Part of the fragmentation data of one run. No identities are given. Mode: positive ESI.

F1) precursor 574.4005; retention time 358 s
* 385.2604:0.090
* 432.1654:0.120
* 455.0853:0.554
* 481.1247:0.148
* 487.1780:0.380
* 488.2848:1.000
* 555.3532:0.121
* 556.3590:0.225
* 557.4358:0.164
* 565.7369:0.127

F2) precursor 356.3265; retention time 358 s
* 184.0165:0.585
* 258.2356:0.297
* 267.9649:0.450
* 297.3113:0.479
* 298.0540:0.449
* 300.2357:0.321
* 314.1480:0.398
* 318.3440:0.348
* 338.2782:1.000
* 339.1510:0.527

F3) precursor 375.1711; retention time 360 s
* 263.0468:0.481
* 319.1092:1.000
* 375.1721:0.618

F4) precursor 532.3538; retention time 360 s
* 319.1086:0.044
* 375.1719:1.000
* 431.2343:0.846
* 487.2969:0.295
* 532.3543:0.056

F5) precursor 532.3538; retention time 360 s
* 375.1789:0.010
* 431.2163:0.247
* 486.7219:0.061
* 487.3415:1.000
* 488.2168:0.012

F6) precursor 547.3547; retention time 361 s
* 485.2974:0.183
* 486.3138:0.097
* 487.3127:0.279
* 488.2993:0.116
* 491.2402:0.099
* 500.3380:0.075
* 503.3081:0.119
* 528.5510:0.417
* 529.4166:1.000
* 530.4023:0.740

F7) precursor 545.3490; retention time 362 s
* 214.0971:0.303
* 239.1790:0.159
* 413.2550:0.164
* 455.4354:0.226
* 483.1647:0.356
* 484.1282:0.987
* 485.3531:0.188
* 526.3394:1.000
* 527.4331:0.494
* 545.3448:0.218

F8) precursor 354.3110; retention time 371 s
* 103.1299:0.285
* 175.1599:0.274
* 253.9864:0.390
* 267.0123:0.327
* 293.8362:0.226
* 295.1490:0.215
* 296.2006:0.499
* 308.2915:0.365
* 336.2757:1.000
* 337.2966:0.613

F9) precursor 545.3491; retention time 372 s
* 104.1068:0.040
* 124.9995:0.016
* 167.9922:0.013
* 184.0733:1.000
* 185.0769:0.179
* 227.0827:0.023
* 345.1373:0.013
* 483.1920:0.021
* 484.1914:0.044
* 527.3322:0.019

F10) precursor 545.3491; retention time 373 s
* 184.0832:1.000
* 185.0995:0.157
* 460.1542:0.045
* 483.1862:0.079
* 484.2518:0.070
* 485.2947:0.064
* 486.9637:0.094
* 489.3235:0.037
* 526.3551:0.501
* 527.4156:0.720

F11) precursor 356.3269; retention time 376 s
* 227.0017:0.041
* 266.1034:0.038
* 281.2556:0.082
* 298.1591:0.038
* 299.2890:0.073
* 300.2280:0.194
* 320.3254:0.338
* 337.3479:0.047
* 338.4208:0.191
* 339.2404:1.000

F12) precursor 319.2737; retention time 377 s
* 134.0826:0.057
* 151.0955:0.062
* 191.0594:0.039
* 258.9860:0.067
* 260.9872:0.066
* 263.0819:1.000
* 263.8777:0.087
* 278.1443:0.058
* 301.1293:0.391
* 302.2263:0.147

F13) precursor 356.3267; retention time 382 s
* 175.1887:0.043
* 200.1384:0.073
* 263.2090:0.048
* 265.2272:0.103
* 299.2386:0.075
* 311.1079:0.050
* 320.3343:1.000
* 337.2361:0.126
* 338.4053:0.169
* 339.3294:0.168

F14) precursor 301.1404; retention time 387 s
* 173.2096:0.046
* 198.2166:0.044
* 245.2432:0.087
* 247.1868:0.083
* 255.2091:0.038
* 259.2043:0.036
* 263.2766:0.042
* 282.3210:0.132
* 283.2878:1.000
* 284.3434:0.113

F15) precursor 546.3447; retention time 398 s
* 104.1068:0.370
* 105.1101:0.087
* 124.9999:0.017
* 184.0734:1.000
* 185.0769:0.259
* 186.0777:0.049
* 258.1100:0.017
* 527.3328:0.148
* 528.3348:0.059
* 546.3454:0.101

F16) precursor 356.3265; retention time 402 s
* 118.0794:0.151
* 268.1789:0.202
* 282.2274:0.151
* 296.1101:0.157
* 300.3455:0.341
* 310.3769:0.202
* 320.1959:1.000
* 337.3023:0.179
* 338.3278:0.748
* 339.2528:0.282

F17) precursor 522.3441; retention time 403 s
* 104.1067:0.365
* 105.1100:0.100
* 124.9996:0.016
* 184.0733:1.000
* 185.0768:0.309
* 186.0776:0.156
* 338.2767:0.014
* 503.3329:0.085
* 504.3350:0.080
* 522.3456:0.149

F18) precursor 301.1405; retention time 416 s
* 227.1536:0.233
* 228.1322:0.733
* 229.1937:0.112
* 245.1508:0.319
* 246.1643:0.071
* 255.2932:0.048
* 265.3099:0.091
* 282.2085:1.000
* 283.1870:0.341
* 284.1323:0.039

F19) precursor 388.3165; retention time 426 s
* 122.8761:0.041
* 135.0659:0.066
* 229.1007:0.066
* 230.1599:0.055
* 302.9552:0.053
* 328.2794:0.083
* 347.2919:0.082
* 359.7037:0.046
* 370.3614:0.156
* 371.2516:1.000

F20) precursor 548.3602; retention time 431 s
* 184.0852:0.215
* 185.0734:0.052
* 529.3768:1.000
* 530.3306:0.106

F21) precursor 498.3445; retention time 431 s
* 104.1261:0.022
* 124.9681:0.019
* 184.0406:0.889
* 185.0618:0.302
* 186.0562:0.134
* 478.4402:0.037
* 479.3639:1.000
* 480.3281:0.511

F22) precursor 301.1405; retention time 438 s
* 245.0784:0.010
* 301.1412:1.000

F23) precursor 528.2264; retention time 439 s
* 96.0805:1.000
* 104.1068:0.015
* 378.2193:0.015
* 387.2893:0.057
* 433.1545:0.010
* 469.2693:0.018
* 485.2542:0.015
* 528.2274:0.152

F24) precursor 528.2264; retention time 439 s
* 241.1692:0.104
* 377.0513:0.070
* 378.1996:0.257
* 387.2890:0.421
* 448.2385:0.099
* 466.2238:0.152
* 469.3106:0.073
* 472.1528:0.265
* 484.2410:0.130
* 510.3018:1.000

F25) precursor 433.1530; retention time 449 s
* 159.0834:0.031
* 215.1552:0.104
* 223.0845:0.096
* 244.9993:0.116
* 271.2154:0.064
* 279.1000:0.298
* 321.0461:0.319
* 335.1779:0.379
* 377.0756:1.000
* 377.6907:0.027

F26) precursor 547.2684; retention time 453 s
* 104.1067:0.455
* 105.1100:0.052
* 146.9814:0.029
* 184.0732:1.000
* 185.0769:0.077
* 486.2713:0.022
* 487.2697:0.137
* 488.2712:0.034
* 528.3452:0.068
* 529.3489:0.044

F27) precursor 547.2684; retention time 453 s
* 184.0542:0.345
* 258.2051:0.016
* 293.2387:0.027
* 486.2947:0.044
* 487.2957:0.245
* 488.3269:0.035
* 491.1851:0.136
* 528.3718:1.000
* 529.3658:0.703
* 530.3715:0.116

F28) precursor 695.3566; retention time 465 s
* 184.0658:0.537
* 591.4627:0.623
* 592.2753:0.560
* 636.6363:0.994
* 637.5688:0.473
* 644.2725:0.492
* 656.6146:0.460
* 659.4106:1.000
* 660.4734:0.456
* 677.5960:0.705

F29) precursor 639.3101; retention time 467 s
* 337.0235:0.038
* 393.0864:0.065
* 394.0895:0.106
* 395.0916:0.072
* 525.1812:0.042
* 526.1836:0.214
* 527.1863:0.310
* 582.2457:0.432
* 583.2486:1.000
* 639.3116:0.157

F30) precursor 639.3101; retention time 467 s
* 526.1857:0.032
* 527.1967:0.017
* 581.4675:0.174
* 582.2660:1.000
* 583.1463:0.574
* 583.8430:0.011

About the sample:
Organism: Homo sapiens
Preparation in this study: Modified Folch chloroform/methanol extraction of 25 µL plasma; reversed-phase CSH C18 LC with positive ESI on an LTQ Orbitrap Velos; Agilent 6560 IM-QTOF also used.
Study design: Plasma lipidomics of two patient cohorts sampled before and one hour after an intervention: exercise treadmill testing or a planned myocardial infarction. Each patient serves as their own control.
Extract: modified Folch chloroform/methanol
Method: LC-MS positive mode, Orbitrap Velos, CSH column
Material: plasma
Data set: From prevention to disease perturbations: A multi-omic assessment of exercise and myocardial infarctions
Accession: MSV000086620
